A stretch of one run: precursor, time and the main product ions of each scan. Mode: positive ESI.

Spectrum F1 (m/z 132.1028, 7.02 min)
m/z	RA
86.094	155
132.105	999

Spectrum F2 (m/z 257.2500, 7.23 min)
m/z	RA
117.049	324
131.978	138
155.183	170
189.991	174
192.011	53
210.001	239
239.219	158
240.125	101
257.252	999

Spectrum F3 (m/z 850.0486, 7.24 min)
m/z	RA
120.081	131
173.127	101
184.971	122
201.131	74
218.960	143
231.082	89
238.161	72
250.912	99
274.115	236
286.163	150
296.198	82
313.231	82
319.949	74
325.206	133
353.272	479
354.284	76
417.149	80
429.971	93
431.940	84
451.961	126
472.963	84
479.243	72
494.175	99
501.034	80
525.365	103
530.244	95
535.275	131
551.501	76
563.214	82
579.491	129
643.355	76
655.992	101
675.963	185
693.994	112
694.359	86
808.004	999

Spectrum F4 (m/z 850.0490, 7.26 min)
m/z	RA
175.991	169
190.852	124
199.080	169
213.069	169
229.908	146
231.078	267
232.926	192
236.956	280
270.178	231
299.932	163
302.112	293
324.007	163
324.922	163
342.888	172
422.141	140
487.354	127
520.598	137
523.177	156
531.235	133
548.914	120
552.509	146
563.944	185
564.899	133
621.272	130
647.144	146
655.950	140
675.986	130
676.896	185
799.394	130
807.729	133
807.939	205
807.998	999
808.113	137
808.877	169
808.999	205
848.419	150

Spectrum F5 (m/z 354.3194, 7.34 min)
m/z	RA
75.026	381
139.142	347
181.193	127
237.118	449
238.137	576
265.259	356
309.058	237
313.295	432
331.207	254
331.304	999
331.811	144
332.279	373

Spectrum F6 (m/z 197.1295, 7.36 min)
m/z	RA
169.135	164
197.130	999

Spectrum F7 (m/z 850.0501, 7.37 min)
m/z	RA
120.075	90
167.037	102
201.040	106
228.912	98
247.078	125
252.972	72
257.936	82
268.091	96
272.188	115
285.140	100
288.145	76
307.990	86
319.941	135
328.952	98
348.071	94
365.187	92
374.040	82
393.176	84
411.978	86
441.977	84
451.942	90
473.909	92
503.940	127
525.355	106
569.317	94
661.264	80
675.991	78
695.957	119
705.368	90
792.364	80
793.584	80
807.913	125
808.007	999
808.995	164
848.544	84
850.057	428

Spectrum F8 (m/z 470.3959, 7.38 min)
m/z	RA
113.075	111
159.078	407
301.129	46
409.389	54
453.369	999
454.322	51
454.374	271
470.396	228

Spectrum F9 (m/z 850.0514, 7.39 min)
m/z	RA
190.119	160
229.923	105
245.930	94
246.924	139
248.922	169
258.056	111
258.114	77
260.164	83
270.139	73
270.929	137
284.160	77
298.783	98
302.112	100
315.128	87
317.949	100
324.932	79
422.117	79
441.122	77
492.377	145
530.063	100
531.284	85
534.225	85
544.193	81
551.461	90
561.982	115
596.587	105
635.959	77
672.403	92
675.904	81
675.944	175
675.997	92
677.977	98
807.885	81
808.003	999
808.980	267
850.041	265

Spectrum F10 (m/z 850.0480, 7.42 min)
m/z	RA
177.108	107
216.955	98
229.134	146
247.134	70
275.077	105
301.118	77
312.815	101
316.945	77
345.159	103
412.283	61
417.150	98
417.186	94
431.948	186
441.992	63
452.944	116
486.238	96
496.325	59
543.964	133
551.450	151
551.485	225
562.175	109
627.999	74
637.351	79
655.927	170
675.955	72
675.987	105
680.439	68
694.974	98
695.998	81
759.369	74
807.742	79
808.018	999
809.006	236
809.997	70
825.335	74
850.057	334

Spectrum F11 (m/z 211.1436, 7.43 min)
m/z	RA
98.062	211
211.141	999

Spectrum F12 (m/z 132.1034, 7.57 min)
m/z	RA
86.096	999
87.097	168

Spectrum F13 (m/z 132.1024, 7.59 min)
m/z	RA
86.097	750
132.100	999

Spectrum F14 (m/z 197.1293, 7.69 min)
m/z	RA
113.073	94
181.107	41
197.131	999

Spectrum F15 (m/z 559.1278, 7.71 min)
m/z	RA
175.121	141
194.119	80
225.052	175
226.041	200
265.153	158
357.057	58
373.103	102
549.897	39
556.308	63
556.892	61
559.132	999

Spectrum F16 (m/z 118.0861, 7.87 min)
m/z	RA
117.074	188
118.086	999
118.295	90

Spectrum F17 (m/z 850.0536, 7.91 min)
m/z	RA
115.076	119
216.105	137
236.967	196
288.016	198
297.920	98
303.204	127
341.188	172
359.959	130
381.291	145
388.994	119
429.195	114
429.934	116
431.941	130
456.904	95
472.944	127
489.299	130
491.396	137
494.965	111
509.457	153
551.523	127
563.968	151
583.953	106
631.591	103
675.969	169
693.993	127
695.974	137
696.250	204
806.006	114
807.845	169
807.952	280
808.006	999
808.949	132
809.028	338
809.969	103
810.043	111
850.057	510

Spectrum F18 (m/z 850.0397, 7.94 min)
m/z	RA
173.997	195
175.991	192
230.068	139
236.958	133
245.942	115
250.917	130
258.939	139
302.119	168
319.933	115
320.917	168
337.951	103
339.934	144
341.316	106
350.990	147
376.317	141
422.708	100
459.241	124
461.346	121
491.326	130
495.925	144
543.950	206
551.501	100
563.969	106
564.008	112
655.989	212
675.946	136
695.071	118
696.988	124
736.243	133
807.853	262
807.912	177
807.998	999
808.863	136
808.888	141
809.028	321
850.048	416

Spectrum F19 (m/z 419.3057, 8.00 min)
m/z	RA
81.063	59
82.060	96
84.082	57
95.084	147
97.090	49
109.105	82
124.122	80
129.089	46
130.094	49
172.910	68
183.012	81
197.181	91
207.202	74
208.211	75
211.195	61
239.235	229
240.196	89
240.253	56
265.960	61
269.275	75
271.226	68
274.141	74
283.105	211
284.088	56
299.269	151
300.255	68
301.117	999
302.118	215
303.974	52
305.337	46
313.277	137
327.292	57
327.922	53
357.128	87
360.326	59
376.979	49

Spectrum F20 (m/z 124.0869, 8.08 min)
m/z	RA
123.084	128
124.044	119
124.088	999

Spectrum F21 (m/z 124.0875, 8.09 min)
m/z	RA
106.064	97
124.087	999

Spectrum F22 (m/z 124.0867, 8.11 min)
m/z	RA
115.967	77
124.085	999

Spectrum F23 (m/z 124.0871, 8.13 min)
m/z	RA
123.942	112
124.038	123
124.088	999

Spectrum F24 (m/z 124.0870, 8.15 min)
m/z	RA
123.090	57
123.966	109
124.028	54
124.060	106
124.089	999

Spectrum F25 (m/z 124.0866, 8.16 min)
m/z	RA
97.076	207
124.085	999

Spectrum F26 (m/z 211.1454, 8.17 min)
m/z	RA
183.145	125
211.146	999

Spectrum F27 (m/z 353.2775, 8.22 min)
m/z	RA
109.093	698
140.907	623
222.052	451
250.235	677
314.279	515
316.311	526
331.313	999
335.329	311
351.143	548
351.263	419

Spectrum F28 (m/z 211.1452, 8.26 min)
m/z	RA
195.080	71
211.144	999

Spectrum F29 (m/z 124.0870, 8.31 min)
m/z	RA
123.089	230
124.016	244
124.039	592
124.083	999

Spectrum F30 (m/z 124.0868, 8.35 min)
m/z	RA
123.090	98
123.109	166
123.967	120
124.062	299
124.087	999

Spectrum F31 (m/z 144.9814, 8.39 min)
m/z	RA
121.965	363
144.983	999

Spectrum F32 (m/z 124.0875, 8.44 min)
m/z	RA
124.086	999
124.511	51

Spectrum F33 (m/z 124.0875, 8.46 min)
m/z	RA
123.092	228
124.045	89
124.086	999
124.189	43
124.274	78
124.316	94
124.485	40

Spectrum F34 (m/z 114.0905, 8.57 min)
m/z	RA
113.068	161
114.092	999
114.292	40

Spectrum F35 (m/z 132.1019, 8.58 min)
m/z	RA
86.085	93
86.098	300
121.967	306
132.100	999

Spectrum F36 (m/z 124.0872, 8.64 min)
m/z	RA
123.091	169
124.086	999

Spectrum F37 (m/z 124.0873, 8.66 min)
m/z	RA
123.101	45
123.117	110
124.086	999

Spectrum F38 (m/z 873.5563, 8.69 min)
m/z	RA
168.149	13
267.136	16
271.229	24
311.299	19
314.264	25
347.072	22
347.102	40
348.095	13
365.109	41
388.154	15
404.115	15
405.131	104
405.204	16
406.138	19
415.155	14
416.185	17
509.482	21
511.466	25
529.483	22
559.520	13
609.740	16
617.311	183
617.371	13
617.435	19
618.265	31
618.325	28
619.286	36
632.321	14
645.343	16
659.358	137
660.360	75
707.123	16
848.986	16
869.575	24
870.600	20
873.554	999

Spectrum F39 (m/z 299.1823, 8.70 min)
m/z	RA
163.079	270
242.856	451
243.141	383
253.171	308
278.279	541
285.021	128
299.185	999

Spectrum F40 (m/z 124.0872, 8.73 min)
m/z	RA
123.090	108
123.967	29
124.035	81
124.086	999

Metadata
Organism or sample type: Staphylococcus epidermidis
MS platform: maXis
Extract: methanol
Medium: Tryptic Soy Broth
Setting: healthy human skin isolate
Material: bacterial culture supernatant extract
Study: Staphylococcus healthy skin isolates
MassIVE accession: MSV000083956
